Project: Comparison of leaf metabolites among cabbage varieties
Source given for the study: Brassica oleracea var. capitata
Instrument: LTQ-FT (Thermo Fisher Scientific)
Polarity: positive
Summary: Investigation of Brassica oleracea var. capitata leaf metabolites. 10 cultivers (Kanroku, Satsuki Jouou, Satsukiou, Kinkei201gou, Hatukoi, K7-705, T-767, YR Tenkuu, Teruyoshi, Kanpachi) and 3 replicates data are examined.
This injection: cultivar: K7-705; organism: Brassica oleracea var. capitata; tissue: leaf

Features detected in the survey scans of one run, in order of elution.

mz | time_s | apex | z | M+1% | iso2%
342.732 | 2604 | 1.1e4 | - | - | -
595.472 | 2606 | 2.1e4 | - | - | -
711.483 | 2606 | 1.9e4 | - | - | -
1101.616 | 2606 | 1.5e4 | - | - | -
710.471 | 2606 | 1.2e4 | - | - | -
713.480 | 2606 | 1.0e4 | - | - | -
540.926 | 2606 | 9.9e3 | - | - | -
610.211 | 2606 | 7.7e3 | - | - | -
1102.777 | 2606 | 7.0e3 | - | - | -
724.456 | 2608 | 9.1e3 | - | - | -
1125.604 | 2608 | 9.0e3 | - | - | -
1316.742 | 2608 | 8.4e3 | - | - | -
377.047 | 2610 | 1.8e4 | - | - | -
223.604 | 2610 | 1.0e4 | - | - | -
686.470 | 2610 | 8.3e3 | - | - | -
714.504 | 2610 | 6.9e3 | - | - | -
555.175 | 2612 | 1.3e4 | - | - | -
685.426 | 2612 | 7.3e3 | - | - | -
378.018 | 2614 | 1.3e4 | - | - | -
833.500 | 2614 | 1.2e4 | - | - | -
641.381 | 2614 | 1.1e4 | - | - | -
640.287 | 2616 | 1.1e4 | - | - | -
469.354 | 2618 | 4.2e4 | - | - | -
705.526 | 2618 | 3.1e4 | - | - | -
1123.716 | 2618 | 2.8e4 | - | - | -
1101.632 | 2618 | 1.9e4 | - | - | -
601.518 | 2618 | 1.0e4 | - | - | -
1315.743 | 2618 | 8.7e3 | - | - | -
236.187 | 2618 | 8.6e3 | - | - | -
1125.729 | 2620 | 8.9e3 | - | - | -
728.487 | 2620 | 8.4e3 | - | - | -
235.186 | 2622 | 8.8e3 | - | - | -
688.487 | 2622 | 8.3e3 | - | - | -
1294.760 | 2624 | 1.5e4 | - | - | -
1060.512 | 2624 | 1.2e4 | - | - | -
715.519 | 2624 | 1.1e4 | - | - | -
704.511 | 2624 | 6.5e3 | - | - | -
700.500 | 2626 | 1.7e4 | - | - | -
613.462 | 2626 | 1.5e4 | - | - | -
1102.638 | 2626 | 1.3e4 | - | - | -
